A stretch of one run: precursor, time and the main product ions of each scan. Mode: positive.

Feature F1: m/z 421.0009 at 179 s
139.0387 -> I=929; 140.0424 -> I=109; 151.0395 -> I=1000;
152.0423 -> I=152; 163.0396 -> I=300; 165.0556 -> I=118;
205.0493 -> I=152; 221.0187 -> I=305; 233.0462 -> I=160;
238.9859 -> I=310; 240.9826 -> I=237; 251.0543 -> I=496;
419.0022 -> I=305; 421.0012 -> I=345

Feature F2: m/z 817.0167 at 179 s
221.0186 -> I=63; 223.0147 -> I=22; 238.9848 -> I=72;
240.9804 -> I=35; 251.0553 -> I=30; 419.0036 -> I=1000;
420.0074 -> I=129; 421.0011 -> I=913; 422.0044 -> I=118;
422.9976 -> I=233; 424.0037 -> I=22

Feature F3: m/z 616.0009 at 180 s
163.0163 -> I=1000; 164.0191 -> I=278; 165.0175 -> I=278;
226.9960 -> I=397; 227.9903 -> I=400; 235.9758 -> I=278;
236.9811 -> I=343; 307.9947 -> I=266; 309.0030 -> I=824;
318.9991 -> I=287; 326.9734 -> I=435; 477.9876 -> I=542;
540.0021 -> I=544; 558.0187 -> I=559

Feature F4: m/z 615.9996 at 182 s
163.0200 -> I=438; 226.9928 -> I=325; 290.9832 -> I=308;
308.9996 -> I=411; 310.9982 -> I=298; 413.9692 -> I=284;
415.9890 -> I=425; 420.9977 -> I=384; 423.0009 -> I=366;
455.9889 -> I=315; 476.0029 -> I=312; 477.9868 -> I=497;
540.0142 -> I=1000; 558.0229 -> I=565

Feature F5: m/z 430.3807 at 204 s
137.0980 -> I=78; 139.0383 -> I=158; 151.0390 -> I=57;
163.0378 -> I=74; 164.0855 -> I=53; 165.0917 -> I=1000;
166.0968 -> I=76; 205.1187 -> I=54; 265.0704 -> I=47;
430.3748 -> I=125

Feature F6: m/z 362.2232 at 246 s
89.0606 -> I=71; 111.0458 -> I=76; 135.0432 -> I=348;
139.0388 -> I=186; 143.0927 -> I=55; 145.0309 -> I=112;
156.1362 -> I=98; 163.0396 -> I=1000; 164.0422 -> I=166;
183.1513 -> I=120

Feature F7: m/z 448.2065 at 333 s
133.0653 -> I=567; 162.0801 -> I=478; 298.2760 -> I=1000;
299.2793 -> I=645

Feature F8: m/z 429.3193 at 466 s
137.0956 -> I=29; 165.0913 -> I=355; 166.0944 -> I=34;
429.3191 -> I=1000

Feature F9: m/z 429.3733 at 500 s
163.0798 -> I=55; 164.0776 -> I=102; 165.0905 -> I=1000;
166.0916 -> I=111

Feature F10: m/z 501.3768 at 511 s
203.0535 -> I=197; 501.3772 -> I=1000

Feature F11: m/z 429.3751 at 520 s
136.0796 -> I=56; 137.0977 -> I=60; 163.1150 -> I=60;
164.0721 -> I=518; 165.0915 -> I=1000; 166.0922 -> I=161;
177.0896 -> I=97; 205.1223 -> I=49; 426.2898 -> I=57;
427.3071 -> I=50

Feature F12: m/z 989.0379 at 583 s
133.0884 -> I=176; 177.1115 -> I=56; 195.1255 -> I=39;
239.1519 -> I=62; 245.2252 -> I=67; 263.2375 -> I=136;
307.2641 -> I=1000; 308.2645 -> I=151; 309.2758 -> I=39;
575.5035 -> I=117; 821.6234 -> I=40; 822.6300 -> I=37;
882.5414 -> I=67; 883.0295 -> I=60

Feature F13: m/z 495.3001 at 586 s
165.0926 -> I=33; 187.0363 -> I=87; 270.3174 -> I=36;
363.2012 -> I=52; 453.3355 -> I=41; 454.3305 -> I=32;
492.5542 -> I=52; 495.2988 -> I=1000

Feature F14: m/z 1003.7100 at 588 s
89.0612 -> I=52; 133.0878 -> I=156; 177.1130 -> I=79;
195.1220 -> I=56; 239.1526 -> I=63; 245.2249 -> I=100;
263.2377 -> I=202; 283.1763 -> I=52; 306.2801 -> I=120;
307.2639 -> I=1000; 308.2686 -> I=287; 309.2776 -> I=53;
601.5181 -> I=85; 1001.7205 -> I=212

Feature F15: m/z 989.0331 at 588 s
89.0612 -> I=50; 133.0865 -> I=137; 195.1259 -> I=44;
239.1498 -> I=75; 245.2267 -> I=122; 263.2368 -> I=170;
283.1765 -> I=53; 307.2639 -> I=1000; 308.2670 -> I=231;
309.2750 -> I=73; 575.5073 -> I=63; 821.6107 -> I=61;
882.5380 -> I=58; 883.0347 -> I=77

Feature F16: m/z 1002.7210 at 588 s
133.0869 -> I=139; 177.1122 -> I=55; 195.1219 -> I=57;
245.2267 -> I=91; 263.2371 -> I=209; 264.2401 -> I=47;
306.2780 -> I=101; 307.2635 -> I=1000; 308.2677 -> I=230;
309.2719 -> I=58; 426.2397 -> I=49; 601.5203 -> I=47;
789.4446 -> I=48; 1002.7269 -> I=161

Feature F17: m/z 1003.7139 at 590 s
133.0867 -> I=143; 177.1125 -> I=86; 195.1226 -> I=92;
239.1468 -> I=79; 245.2272 -> I=114; 263.2376 -> I=193;
306.2808 -> I=113; 307.2641 -> I=1000; 308.2683 -> I=308;
351.2895 -> I=57; 599.5018 -> I=54; 601.5208 -> I=70;
1001.7180 -> I=283; 1003.7236 -> I=88

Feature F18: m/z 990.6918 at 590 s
89.0618 -> I=58; 133.0861 -> I=186; 177.1127 -> I=79;
239.1481 -> I=55; 245.2255 -> I=94; 263.2377 -> I=141;
307.2632 -> I=1000; 308.2664 -> I=196; 309.2755 -> I=75;
351.2888 -> I=57; 575.5037 -> I=58; 882.5423 -> I=52;
883.0425 -> I=77; 990.6868 -> I=240

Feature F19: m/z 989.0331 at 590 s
89.0593 -> I=58; 133.0880 -> I=115; 177.1125 -> I=93;
195.1227 -> I=56; 239.1509 -> I=68; 245.2277 -> I=89;
263.2367 -> I=168; 283.1747 -> I=42; 307.2640 -> I=1000;
308.2687 -> I=272; 309.2776 -> I=51; 575.5036 -> I=47;
821.6129 -> I=51; 882.5471 -> I=46

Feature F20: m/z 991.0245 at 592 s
89.0607 -> I=60; 133.0868 -> I=114; 177.1118 -> I=78;
195.1216 -> I=40; 239.1491 -> I=70; 245.2258 -> I=89;
263.2385 -> I=164; 307.2638 -> I=1000; 308.2663 -> I=219;
309.2686 -> I=46; 575.4982 -> I=41; 882.5295 -> I=58;
883.0298 -> I=51; 991.0181 -> I=185

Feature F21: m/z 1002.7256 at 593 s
89.0612 -> I=53; 133.0855 -> I=136; 177.1121 -> I=106;
195.1243 -> I=75; 239.1502 -> I=52; 245.2277 -> I=98;
263.2374 -> I=171; 283.1762 -> I=63; 306.2800 -> I=87;
307.2626 -> I=1000; 308.2657 -> I=200; 789.4460 -> I=59;
905.0482 -> I=52; 1002.7231 -> I=199

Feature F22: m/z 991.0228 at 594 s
89.0602 -> I=54; 109.1022 -> I=45; 133.0874 -> I=157;
177.1090 -> I=46; 195.1225 -> I=64; 245.2268 -> I=63;
263.2368 -> I=151; 264.2403 -> I=47; 307.2635 -> I=1000;
308.2670 -> I=222; 309.2757 -> I=54; 575.5030 -> I=57;
882.5393 -> I=73; 991.0205 -> I=217

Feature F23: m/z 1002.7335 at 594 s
89.0609 -> I=52; 133.0866 -> I=155; 177.1122 -> I=64;
195.1229 -> I=78; 239.1519 -> I=53; 245.2246 -> I=90;
263.2373 -> I=187; 306.2786 -> I=65; 307.2640 -> I=1000;
308.2663 -> I=227; 309.2757 -> I=43; 426.2369 -> I=54;
601.5202 -> I=45; 905.0521 -> I=55

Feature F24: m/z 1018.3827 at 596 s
89.0626 -> I=31; 133.0860 -> I=148; 177.1132 -> I=79;
195.1219 -> I=91; 239.1496 -> I=50; 245.2258 -> I=79;
263.2365 -> I=205; 307.2628 -> I=1000; 308.2674 -> I=209;
309.2740 -> I=70; 327.2047 -> I=35; 833.4702 -> I=70;
960.9949 -> I=41; 1016.7272 -> I=34

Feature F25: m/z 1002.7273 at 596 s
89.0606 -> I=47; 133.0856 -> I=150; 177.1119 -> I=87;
195.1241 -> I=73; 239.1488 -> I=55; 245.2269 -> I=113;
263.2367 -> I=171; 283.1780 -> I=56; 306.2792 -> I=72;
307.2636 -> I=1000; 308.2679 -> I=252; 789.4463 -> I=90;
904.5488 -> I=45; 1002.7245 -> I=254

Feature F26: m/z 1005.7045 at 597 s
89.0611 -> I=66; 133.0868 -> I=152; 177.1121 -> I=65;
239.1486 -> I=75; 245.2272 -> I=79; 263.2353 -> I=183;
306.2813 -> I=67; 307.2632 -> I=1000; 308.2671 -> I=253;
1001.7204 -> I=83; 1002.2207 -> I=285; 1002.7247 -> I=222;
1003.2249 -> I=162; 1005.6938 -> I=321

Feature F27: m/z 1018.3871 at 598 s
89.0593 -> I=50; 133.0860 -> I=145; 177.1113 -> I=74;
195.1234 -> I=70; 239.1498 -> I=63; 245.2283 -> I=109;
263.2367 -> I=192; 264.2396 -> I=55; 307.2628 -> I=1000;
308.2670 -> I=243; 309.2751 -> I=85; 333.2813 -> I=29;
657.3710 -> I=30; 833.4719 -> I=55

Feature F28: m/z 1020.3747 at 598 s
89.0602 -> I=58; 133.0857 -> I=169; 177.1120 -> I=81;
195.1246 -> I=77; 239.1486 -> I=51; 245.2268 -> I=108;
263.2362 -> I=184; 307.2635 -> I=1000; 308.2669 -> I=244;
309.2758 -> I=57; 833.4731 -> I=84; 834.4749 -> I=37;
1017.2315 -> I=35; 1020.3730 -> I=213

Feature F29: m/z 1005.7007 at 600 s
133.0859 -> I=198; 177.1133 -> I=69; 195.1225 -> I=105;
245.2262 -> I=96; 263.2388 -> I=164; 307.2633 -> I=1000;
308.2680 -> I=213; 309.2732 -> I=60; 1001.7218 -> I=118;
1002.2202 -> I=287; 1002.7200 -> I=242; 1003.2247 -> I=146;
1003.7263 -> I=92; 1005.6945 -> I=299

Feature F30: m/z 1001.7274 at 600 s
89.0613 -> I=66; 133.0865 -> I=131; 177.1134 -> I=108;
195.1231 -> I=70; 239.1496 -> I=68; 245.2264 -> I=80;
263.2372 -> I=171; 283.1751 -> I=54; 306.2773 -> I=54;
307.2634 -> I=1000; 308.2675 -> I=222; 309.2736 -> I=66;
789.4429 -> I=56; 1001.7201 -> I=200

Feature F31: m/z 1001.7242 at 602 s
89.0603 -> I=47; 133.0862 -> I=153; 177.1130 -> I=95;
195.1221 -> I=71; 239.1505 -> I=69; 245.2269 -> I=131;
263.2373 -> I=172; 283.1741 -> I=50; 306.2818 -> I=44;
307.2638 -> I=1000; 308.2655 -> I=253; 309.2753 -> I=54;
789.4454 -> I=91; 1001.7199 -> I=201

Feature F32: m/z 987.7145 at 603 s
89.0619 -> I=51; 133.0870 -> I=172; 177.1117 -> I=82;
195.1227 -> I=47; 239.1500 -> I=45; 245.2269 -> I=76;
263.2377 -> I=141; 283.1769 -> I=50; 307.2637 -> I=1000;
308.2678 -> I=183; 309.2718 -> I=47; 629.4210 -> I=38;
821.6121 -> I=48; 883.0364 -> I=45

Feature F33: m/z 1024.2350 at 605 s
133.0864 -> I=128; 177.1124 -> I=75; 245.2274 -> I=118;
263.2377 -> I=182; 307.2631 -> I=1000; 308.2668 -> I=233;
309.2758 -> I=85; 311.2956 -> I=50; 833.4730 -> I=90;
1020.0363 -> I=108; 1020.3643 -> I=104; 1020.7072 -> I=194;
1021.0383 -> I=106; 1024.2335 -> I=373

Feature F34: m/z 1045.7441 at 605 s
89.0613 -> I=55; 133.0856 -> I=142; 177.1132 -> I=77;
245.2249 -> I=87; 263.2379 -> I=182; 307.2639 -> I=1000;
308.2666 -> I=223; 309.2794 -> I=84; 311.2934 -> I=48;
877.4986 -> I=68; 990.6845 -> I=120; 991.0203 -> I=95;
991.3529 -> I=57; 1045.7437 -> I=231

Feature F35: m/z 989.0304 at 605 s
89.0607 -> I=58; 133.0868 -> I=131; 147.1190 -> I=31;
177.1120 -> I=67; 195.1245 -> I=49; 239.1500 -> I=72;
245.2260 -> I=112; 263.2375 -> I=151; 283.1748 -> I=49;
307.2630 -> I=1000; 308.2672 -> I=197; 309.2740 -> I=58;
821.6125 -> I=52; 865.6330 -> I=42

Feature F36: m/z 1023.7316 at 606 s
133.0872 -> I=134; 177.1137 -> I=59; 245.2258 -> I=111;
263.2373 -> I=172; 307.2632 -> I=1000; 308.2678 -> I=224;
309.2747 -> I=92; 833.4728 -> I=117; 1019.7035 -> I=91;
1020.0399 -> I=213; 1020.3696 -> I=253; 1020.7076 -> I=174;
1021.0388 -> I=140; 1023.7370 -> I=291

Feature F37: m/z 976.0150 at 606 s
89.0612 -> I=51; 133.0876 -> I=118; 177.1134 -> I=106;
195.1232 -> I=65; 239.1485 -> I=59; 245.2272 -> I=68;
263.2361 -> I=131; 282.2779 -> I=52; 306.2792 -> I=127;
307.2633 -> I=1000; 308.2659 -> I=231; 309.2779 -> I=74;
575.5066 -> I=112; 976.0107 -> I=159

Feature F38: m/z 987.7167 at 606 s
89.0617 -> I=72; 133.0867 -> I=166; 177.1129 -> I=64;
195.1227 -> I=43; 239.1492 -> I=45; 245.2269 -> I=82;
263.2376 -> I=140; 283.1761 -> I=61; 307.2635 -> I=1000;
308.2677 -> I=237; 309.2734 -> I=42; 821.6154 -> I=58;
882.5374 -> I=35; 883.0347 -> I=43

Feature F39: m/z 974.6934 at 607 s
89.0614 -> I=53; 133.0878 -> I=122; 177.1129 -> I=91;
195.1242 -> I=45; 239.1500 -> I=68; 245.2243 -> I=92;
263.2372 -> I=151; 282.2805 -> I=38; 283.1754 -> I=52;
306.2786 -> I=117; 307.2635 -> I=1000; 308.2675 -> I=259;
309.2790 -> I=48; 575.5047 -> I=65

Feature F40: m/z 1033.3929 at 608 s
89.0607 -> I=45; 133.0860 -> I=121; 149.1335 -> I=45;
177.1138 -> I=68; 195.1236 -> I=53; 239.1454 -> I=53;
245.2274 -> I=91; 263.2384 -> I=199; 307.2639 -> I=1000;
308.2670 -> I=269; 309.2745 -> I=66; 976.0071 -> I=53;
976.3513 -> I=68; 976.6840 -> I=42

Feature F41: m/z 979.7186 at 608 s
133.0865 -> I=137; 177.1129 -> I=77; 195.1219 -> I=66;
245.2276 -> I=70; 263.2375 -> I=120; 306.2791 -> I=209;
307.2641 -> I=1000; 308.2679 -> I=189; 309.2777 -> I=65;
575.5004 -> I=112; 976.0109 -> I=113; 976.3483 -> I=148;
976.6731 -> I=71; 979.7051 -> I=85

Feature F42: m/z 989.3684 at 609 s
133.0864 -> I=131; 177.1115 -> I=96; 195.1228 -> I=60;
239.1500 -> I=68; 245.2262 -> I=80; 263.2380 -> I=188;
264.2394 -> I=38; 283.1742 -> I=44; 307.2634 -> I=1000;
308.2662 -> I=236; 309.2791 -> I=43; 327.2037 -> I=40;
821.6097 -> I=65; 882.5344 -> I=51

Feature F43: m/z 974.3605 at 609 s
89.0616 -> I=69; 133.0863 -> I=138; 177.1135 -> I=48;
239.1487 -> I=38; 245.2280 -> I=100; 263.2368 -> I=155;
282.2777 -> I=51; 283.1752 -> I=52; 306.2764 -> I=83;
307.2634 -> I=1000; 308.2682 -> I=209; 309.2744 -> I=60;
575.5123 -> I=49; 865.6344 -> I=45

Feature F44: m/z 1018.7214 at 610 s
89.0609 -> I=57; 133.0858 -> I=131; 177.1115 -> I=96;
195.1239 -> I=60; 239.1477 -> I=63; 245.2254 -> I=96;
263.2363 -> I=181; 264.2401 -> I=52; 307.2634 -> I=1000;
308.2667 -> I=245; 309.2751 -> I=52; 311.2955 -> I=38;
351.2920 -> I=41; 833.4741 -> I=63

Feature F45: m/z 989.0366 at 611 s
89.0607 -> I=44; 133.0867 -> I=143; 177.1107 -> I=57;
195.1232 -> I=57; 239.1500 -> I=51; 245.2282 -> I=73;
263.2375 -> I=126; 283.1775 -> I=40; 307.2636 -> I=1000;
308.2675 -> I=195; 309.2741 -> I=41; 821.6191 -> I=46;
865.6396 -> I=36; 883.0374 -> I=36

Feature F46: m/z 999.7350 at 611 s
89.0607 -> I=48; 133.0866 -> I=149; 177.1112 -> I=57;
195.1221 -> I=73; 239.1474 -> I=61; 245.2273 -> I=102;
263.2359 -> I=169; 264.2428 -> I=32; 283.1749 -> I=60;
307.2641 -> I=1000; 308.2675 -> I=220; 309.2751 -> I=51;
789.4484 -> I=50; 904.5473 -> I=40

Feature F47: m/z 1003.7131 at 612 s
89.0611 -> I=49; 133.0862 -> I=132; 177.1121 -> I=72;
195.1227 -> I=68; 239.1495 -> I=69; 245.2263 -> I=72;
263.2378 -> I=154; 283.1736 -> I=46; 306.2792 -> I=40;
307.2637 -> I=1000; 308.2669 -> I=237; 309.2766 -> I=78;
1001.7184 -> I=254; 1003.7281 -> I=68

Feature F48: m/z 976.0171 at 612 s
89.0616 -> I=49; 133.0858 -> I=166; 177.1118 -> I=64;
239.1489 -> I=52; 245.2256 -> I=101; 263.2376 -> I=166;
306.2781 -> I=107; 307.2633 -> I=1000; 308.2669 -> I=182;
309.2724 -> I=52; 575.5038 -> I=78; 821.6135 -> I=43;
865.6454 -> I=45; 976.0135 -> I=164

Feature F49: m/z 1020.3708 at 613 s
89.0612 -> I=65; 133.0869 -> I=124; 177.1121 -> I=64;
195.1229 -> I=68; 239.1485 -> I=57; 245.2258 -> I=119;
263.2364 -> I=172; 264.2397 -> I=45; 283.1733 -> I=35;
307.2632 -> I=1000; 308.2675 -> I=199; 309.2741 -> I=60;
833.4688 -> I=72; 1020.3677 -> I=156

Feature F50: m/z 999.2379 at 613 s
89.0602 -> I=55; 133.0869 -> I=152; 177.1116 -> I=73;
195.1223 -> I=54; 239.1500 -> I=66; 245.2263 -> I=100;
263.2366 -> I=151; 264.2409 -> I=29; 283.1759 -> I=48;
307.2628 -> I=1000; 308.2671 -> I=174; 309.2747 -> I=42;
327.2009 -> I=35; 789.4429 -> I=59

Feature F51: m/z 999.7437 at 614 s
89.0607 -> I=46; 133.0871 -> I=151; 177.1128 -> I=66;
195.1234 -> I=55; 239.1488 -> I=56; 245.2263 -> I=100;
263.2376 -> I=158; 264.2403 -> I=40; 283.1759 -> I=49;
307.2636 -> I=1000; 308.2664 -> I=215; 309.2723 -> I=37;
351.2894 -> I=33; 789.4489 -> I=49

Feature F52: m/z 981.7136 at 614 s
133.0854 -> I=107; 177.1128 -> I=58; 195.1239 -> I=53;
239.1494 -> I=49; 245.2265 -> I=88; 263.2372 -> I=119;
306.2780 -> I=112; 307.2636 -> I=1000; 308.2655 -> I=188;
309.2763 -> I=47; 575.5048 -> I=58; 979.7047 -> I=130;
980.2061 -> I=120; 981.7084 -> I=80

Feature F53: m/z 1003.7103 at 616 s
89.0608 -> I=44; 133.0868 -> I=146; 177.1119 -> I=67;
195.1228 -> I=70; 239.1487 -> I=74; 245.2276 -> I=90;
263.2370 -> I=166; 264.2393 -> I=43; 283.1755 -> I=62;
307.2633 -> I=1000; 308.2669 -> I=240; 309.2752 -> I=44;
789.4436 -> I=40; 1001.7194 -> I=248

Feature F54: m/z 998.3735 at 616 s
89.0615 -> I=56; 95.0875 -> I=33; 133.0866 -> I=159;
177.1119 -> I=97; 195.1221 -> I=80; 239.1498 -> I=67;
245.2269 -> I=91; 263.2378 -> I=158; 264.2407 -> I=40;
283.1754 -> I=64; 307.2634 -> I=1000; 308.2665 -> I=183;
309.2747 -> I=51; 789.4476 -> I=64

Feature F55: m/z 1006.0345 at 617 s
133.0867 -> I=156; 177.1117 -> I=84; 195.1230 -> I=74;
239.1492 -> I=79; 245.2258 -> I=111; 263.2373 -> I=163;
307.2636 -> I=1000; 308.2663 -> I=252; 309.2737 -> I=51;
1002.2233 -> I=180; 1002.7252 -> I=263; 1003.2249 -> I=181;
1003.7252 -> I=102; 1006.0312 -> I=211

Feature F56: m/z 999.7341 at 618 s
89.0613 -> I=55; 133.0865 -> I=153; 177.1136 -> I=90;
195.1223 -> I=89; 239.1485 -> I=69; 245.2256 -> I=86;
263.2367 -> I=164; 264.2397 -> I=35; 283.1754 -> I=42;
307.2633 -> I=1000; 308.2676 -> I=197; 309.2766 -> I=61;
789.4437 -> I=54; 790.4489 -> I=31

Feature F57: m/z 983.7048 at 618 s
89.0620 -> I=62; 133.0866 -> I=207; 177.1132 -> I=100;
239.1479 -> I=65; 245.2267 -> I=104; 263.2371 -> I=139;
283.1773 -> I=66; 307.2634 -> I=1000; 308.2664 -> I=214;
979.7069 -> I=52; 980.2061 -> I=121; 980.7092 -> I=139;
981.2139 -> I=90; 981.7121 -> I=86

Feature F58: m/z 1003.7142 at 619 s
89.0613 -> I=58; 133.0859 -> I=160; 177.1113 -> I=81;
195.1230 -> I=73; 239.1485 -> I=72; 245.2266 -> I=98;
263.2381 -> I=172; 283.1746 -> I=55; 307.2638 -> I=1000;
308.2670 -> I=250; 309.2725 -> I=53; 327.2003 -> I=44;
1001.7192 -> I=265; 1003.7262 -> I=79

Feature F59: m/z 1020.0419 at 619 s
89.0620 -> I=48; 133.0858 -> I=107; 177.1126 -> I=68;
195.1231 -> I=88; 239.1496 -> I=51; 245.2255 -> I=109;
263.2374 -> I=225; 264.2411 -> I=56; 283.1757 -> I=43;
307.2636 -> I=1000; 308.2677 -> I=199; 309.2752 -> I=54;
833.4684 -> I=84; 1020.0371 -> I=199

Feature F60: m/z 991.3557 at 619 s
89.0609 -> I=46; 133.0858 -> I=157; 177.1118 -> I=70;
195.1233 -> I=53; 239.1492 -> I=65; 245.2272 -> I=101;
263.2368 -> I=143; 283.1729 -> I=52; 307.2632 -> I=1000;
308.2660 -> I=238; 821.6100 -> I=44; 882.5328 -> I=45;
883.0412 -> I=43; 991.3541 -> I=168

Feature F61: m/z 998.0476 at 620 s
89.0610 -> I=63; 133.0858 -> I=159; 177.1116 -> I=73;
195.1229 -> I=79; 239.1479 -> I=80; 245.2254 -> I=119;
263.2369 -> I=157; 264.2379 -> I=34; 283.1758 -> I=52;
307.2632 -> I=1000; 308.2674 -> I=214; 309.2776 -> I=44;
351.2861 -> I=31; 789.4454 -> I=72

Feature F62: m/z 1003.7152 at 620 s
89.0613 -> I=46; 133.0862 -> I=127; 177.1131 -> I=92;
195.1222 -> I=58; 239.1489 -> I=81; 245.2263 -> I=81;
263.2377 -> I=191; 264.2411 -> I=51; 283.1754 -> I=68;
307.2638 -> I=1000; 308.2678 -> I=233; 309.2747 -> I=64;
1001.7175 -> I=214; 1003.7293 -> I=103

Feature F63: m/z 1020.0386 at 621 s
89.0607 -> I=50; 133.0864 -> I=122; 177.1123 -> I=53;
195.1233 -> I=68; 239.1490 -> I=67; 245.2263 -> I=91;
263.2377 -> I=216; 283.1741 -> I=41; 307.2635 -> I=1000;
308.2668 -> I=227; 309.2745 -> I=67; 833.4725 -> I=87;
834.4741 -> I=43; 1020.0357 -> I=202

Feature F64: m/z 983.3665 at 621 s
133.0864 -> I=160; 177.1125 -> I=101; 239.1502 -> I=52;
245.2269 -> I=72; 263.2370 -> I=139; 283.1738 -> I=50;
307.2636 -> I=1000; 308.2680 -> I=208; 309.2740 -> I=52;
979.7034 -> I=70; 980.2087 -> I=102; 980.7071 -> I=118;
981.2120 -> I=83; 981.7149 -> I=82

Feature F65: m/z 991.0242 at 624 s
89.0601 -> I=46; 133.0862 -> I=149; 177.1132 -> I=70;
195.1224 -> I=44; 239.1487 -> I=76; 245.2274 -> I=75;
263.2376 -> I=154; 283.1762 -> I=54; 307.2635 -> I=1000;
308.2672 -> I=200; 309.2764 -> I=46; 327.2028 -> I=41;
821.6105 -> I=59; 991.0205 -> I=240

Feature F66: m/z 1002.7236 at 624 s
89.0606 -> I=43; 133.0860 -> I=139; 177.1124 -> I=69;
195.1214 -> I=57; 239.1471 -> I=72; 245.2274 -> I=91;
263.2372 -> I=179; 264.2401 -> I=39; 307.2635 -> I=1000;
308.2667 -> I=248; 309.2784 -> I=42; 629.4254 -> I=41;
789.4445 -> I=66; 1002.7220 -> I=193

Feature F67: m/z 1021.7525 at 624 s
89.0620 -> I=46; 133.0859 -> I=141; 177.1109 -> I=62;
195.1230 -> I=46; 245.2258 -> I=122; 263.2374 -> I=192;
264.2396 -> I=46; 307.2635 -> I=1000; 308.2675 -> I=274;
309.2766 -> I=67; 833.4673 -> I=89; 834.4761 -> I=45;
1019.7019 -> I=138; 1020.0365 -> I=229

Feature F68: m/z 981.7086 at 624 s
133.0866 -> I=185; 177.1115 -> I=88; 195.1220 -> I=68;
239.1472 -> I=57; 245.2266 -> I=76; 263.2365 -> I=124;
283.1750 -> I=55; 306.2792 -> I=62; 307.2634 -> I=1000;
308.2665 -> I=172; 309.2717 -> I=64; 979.7025 -> I=116;
980.2078 -> I=93; 981.7084 -> I=68

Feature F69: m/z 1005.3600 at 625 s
133.0856 -> I=175; 177.1117 -> I=77; 195.1222 -> I=85;
239.1493 -> I=94; 245.2270 -> I=102; 263.2374 -> I=146;
307.2638 -> I=1000; 308.2666 -> I=232; 1001.7191 -> I=193;
1002.2214 -> I=299; 1002.7223 -> I=258; 1003.2256 -> I=159;
1003.7258 -> I=85; 1005.3622 -> I=305

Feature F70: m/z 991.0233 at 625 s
89.0611 -> I=61; 133.0857 -> I=144; 177.1120 -> I=69;
195.1232 -> I=54; 239.1496 -> I=59; 245.2258 -> I=99;
263.2373 -> I=156; 283.1754 -> I=52; 307.2635 -> I=1000;
308.2663 -> I=220; 309.2735 -> I=41; 821.6085 -> I=53;
865.6379 -> I=45; 991.0206 -> I=215

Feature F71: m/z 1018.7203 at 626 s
89.0606 -> I=59; 133.0866 -> I=147; 177.1125 -> I=79;
195.1227 -> I=48; 239.1482 -> I=72; 245.2265 -> I=102;
263.2372 -> I=173; 264.2414 -> I=43; 283.1732 -> I=45;
307.2627 -> I=1000; 308.2676 -> I=218; 309.2778 -> I=72;
833.4688 -> I=94; 834.4760 -> I=38

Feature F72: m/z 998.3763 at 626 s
89.0610 -> I=51; 133.0866 -> I=156; 177.1131 -> I=91;
195.1231 -> I=82; 239.1493 -> I=70; 245.2259 -> I=109;
263.2373 -> I=165; 264.2401 -> I=35; 283.1722 -> I=44;
307.2635 -> I=1000; 308.2663 -> I=229; 309.2763 -> I=49;
351.2877 -> I=28; 789.4456 -> I=78

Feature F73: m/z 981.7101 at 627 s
133.0857 -> I=169; 177.1119 -> I=62; 195.1221 -> I=52;
239.1484 -> I=67; 245.2253 -> I=73; 263.2375 -> I=145;
283.1750 -> I=57; 306.2785 -> I=51; 307.2633 -> I=1000;
308.2672 -> I=230; 309.2738 -> I=52; 979.7024 -> I=114;
980.2087 -> I=138; 981.7165 -> I=84

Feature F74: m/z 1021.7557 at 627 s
89.0610 -> I=52; 133.0866 -> I=115; 177.1131 -> I=68;
195.1233 -> I=55; 239.1505 -> I=37; 245.2274 -> I=86;
263.2373 -> I=170; 307.2632 -> I=1000; 308.2668 -> I=211;
309.2754 -> I=70; 311.2951 -> I=58; 833.4719 -> I=82;
1019.7006 -> I=119; 1020.0369 -> I=200

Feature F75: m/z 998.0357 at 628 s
89.0607 -> I=61; 133.0862 -> I=153; 137.1317 -> I=28;
177.1126 -> I=54; 195.1228 -> I=70; 239.1499 -> I=67;
245.2270 -> I=103; 263.2370 -> I=163; 264.2433 -> I=28;
283.1724 -> I=52; 307.2637 -> I=1000; 308.2666 -> I=186;
309.2750 -> I=58; 789.4438 -> I=79

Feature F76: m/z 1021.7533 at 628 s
89.0606 -> I=45; 133.0867 -> I=142; 177.1127 -> I=71;
195.1224 -> I=74; 239.1500 -> I=39; 245.2257 -> I=87;
263.2361 -> I=182; 307.2634 -> I=1000; 308.2663 -> I=234;
309.2772 -> I=63; 311.2950 -> I=45; 833.4712 -> I=95;
1019.7034 -> I=131; 1020.0382 -> I=212

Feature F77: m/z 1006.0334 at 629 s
89.0608 -> I=60; 133.0867 -> I=175; 177.1112 -> I=63;
195.1229 -> I=90; 239.1504 -> I=85; 245.2268 -> I=107;
263.2373 -> I=164; 307.2635 -> I=1000; 308.2658 -> I=257;
1002.2178 -> I=223; 1002.7236 -> I=268; 1003.2239 -> I=193;
1003.7280 -> I=97; 1006.0313 -> I=208

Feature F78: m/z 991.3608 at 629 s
89.0615 -> I=44; 133.0866 -> I=167; 177.1129 -> I=55;
195.1224 -> I=72; 239.1492 -> I=78; 245.2258 -> I=98;
263.2358 -> I=153; 283.1751 -> I=53; 307.2635 -> I=1000;
308.2664 -> I=193; 309.2744 -> I=62; 821.6119 -> I=54;
989.7180 -> I=36; 991.3552 -> I=155

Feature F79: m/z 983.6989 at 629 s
89.0602 -> I=57; 133.0872 -> I=130; 177.1124 -> I=71;
239.1497 -> I=57; 245.2261 -> I=71; 263.2376 -> I=135;
283.1753 -> I=62; 307.2633 -> I=1000; 308.2671 -> I=209;
979.7050 -> I=52; 980.2065 -> I=90; 980.7059 -> I=118;
981.2164 -> I=90; 981.7146 -> I=60

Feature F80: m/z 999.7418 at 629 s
89.0611 -> I=53; 133.0862 -> I=170; 177.1117 -> I=72;
195.1224 -> I=83; 239.1495 -> I=66; 245.2265 -> I=101;
263.2369 -> I=173; 264.2405 -> I=31; 283.1744 -> I=50;
307.2630 -> I=1000; 308.2665 -> I=208; 309.2770 -> I=55;
351.2895 -> I=33; 789.4436 -> I=53

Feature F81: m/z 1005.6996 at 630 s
133.0863 -> I=153; 177.1125 -> I=62; 195.1223 -> I=82;
239.1490 -> I=79; 245.2266 -> I=85; 263.2372 -> I=155;
307.2633 -> I=1000; 308.2666 -> I=222; 1001.7178 -> I=144;
1002.2205 -> I=259; 1002.7230 -> I=260; 1003.2242 -> I=163;
1003.7289 -> I=96; 1005.6940 -> I=291

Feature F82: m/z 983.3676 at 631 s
133.0862 -> I=184; 177.1131 -> I=92; 195.1230 -> I=71;
239.1487 -> I=65; 245.2256 -> I=100; 263.2376 -> I=161;
283.1741 -> I=66; 307.2626 -> I=1000; 308.2656 -> I=233;
979.7036 -> I=63; 980.2074 -> I=95; 980.7047 -> I=124;
981.2124 -> I=86; 981.7134 -> I=80

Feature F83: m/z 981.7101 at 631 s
89.0614 -> I=49; 133.0857 -> I=153; 177.1132 -> I=67;
195.1236 -> I=64; 239.1480 -> I=50; 245.2273 -> I=66;
263.2384 -> I=130; 283.1749 -> I=47; 307.2628 -> I=1000;
308.2665 -> I=212; 309.2749 -> I=52; 979.7036 -> I=115;
980.2054 -> I=123; 981.7117 -> I=60

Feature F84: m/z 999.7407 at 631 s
89.0608 -> I=47; 133.0863 -> I=168; 177.1125 -> I=85;
195.1220 -> I=80; 239.1495 -> I=70; 245.2262 -> I=106;
263.2374 -> I=156; 264.2414 -> I=34; 283.1749 -> I=55;
307.2634 -> I=1000; 308.2661 -> I=200; 309.2731 -> I=52;
585.3984 -> I=32; 789.4438 -> I=50

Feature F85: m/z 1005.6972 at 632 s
89.0612 -> I=76; 133.0865 -> I=165; 177.1125 -> I=89;
239.1489 -> I=76; 245.2265 -> I=102; 263.2370 -> I=159;
307.2629 -> I=1000; 308.2671 -> I=250; 1001.7192 -> I=123;
1002.2220 -> I=278; 1002.7239 -> I=230; 1003.2241 -> I=147;
1003.7286 -> I=83; 1005.6965 -> I=296

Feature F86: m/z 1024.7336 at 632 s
89.0611 -> I=43; 133.0867 -> I=117; 177.1147 -> I=54;
195.1234 -> I=49; 245.2266 -> I=80; 263.2373 -> I=186;
307.2631 -> I=1000; 308.2662 -> I=201; 309.2763 -> I=87;
311.2942 -> I=68; 833.4714 -> I=106; 834.4755 -> I=53;
1020.7048 -> I=84; 1024.7340 -> I=271

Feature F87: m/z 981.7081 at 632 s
89.0611 -> I=51; 133.0863 -> I=158; 177.1127 -> I=66;
195.1229 -> I=59; 239.1491 -> I=52; 245.2260 -> I=93;
263.2369 -> I=134; 283.1742 -> I=54; 306.2808 -> I=42;
307.2636 -> I=1000; 308.2664 -> I=229; 309.2747 -> I=46;
979.7036 -> I=88; 981.7104 -> I=78

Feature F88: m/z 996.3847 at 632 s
89.0612 -> I=54; 133.0863 -> I=176; 177.1129 -> I=66;
195.1225 -> I=86; 239.1501 -> I=71; 245.2272 -> I=112;
263.2366 -> I=171; 264.2426 -> I=36; 283.1761 -> I=59;
307.2632 -> I=1000; 308.2675 -> I=227; 309.2770 -> I=42;
548.3540 -> I=30; 789.4434 -> I=70

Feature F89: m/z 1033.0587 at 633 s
89.0612 -> I=46; 133.0867 -> I=157; 177.1124 -> I=71;
195.1236 -> I=52; 239.1494 -> I=52; 245.2275 -> I=85;
263.2368 -> I=156; 264.2405 -> I=31; 283.1752 -> I=39;
289.2524 -> I=29; 307.2630 -> I=1000; 308.2672 -> I=229;
309.2780 -> I=68; 1029.7122 -> I=29

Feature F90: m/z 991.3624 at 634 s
89.0607 -> I=51; 133.0861 -> I=184; 177.1124 -> I=86;
195.1240 -> I=69; 239.1499 -> I=59; 245.2257 -> I=86;
263.2376 -> I=162; 283.1738 -> I=46; 307.2635 -> I=1000;
308.2667 -> I=200; 309.2766 -> I=48; 821.6086 -> I=41;
865.6412 -> I=38; 991.3560 -> I=138

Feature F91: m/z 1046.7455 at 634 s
133.0869 -> I=116; 177.1139 -> I=75; 195.1230 -> I=46;
239.1494 -> I=41; 245.2257 -> I=111; 263.2366 -> I=166;
283.1766 -> I=41; 307.2629 -> I=1000; 308.2681 -> I=210;
309.2756 -> I=76; 877.4994 -> I=76; 991.0147 -> I=39;
1043.7142 -> I=43; 1046.7474 -> I=210

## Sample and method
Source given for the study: food metagenome
Instrument: maXis
Study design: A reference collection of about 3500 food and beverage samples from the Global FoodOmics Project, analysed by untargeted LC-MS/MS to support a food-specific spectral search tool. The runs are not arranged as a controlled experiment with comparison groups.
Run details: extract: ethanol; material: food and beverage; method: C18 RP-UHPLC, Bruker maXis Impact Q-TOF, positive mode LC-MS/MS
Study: Global Foodomics dataset 3500
MassIVE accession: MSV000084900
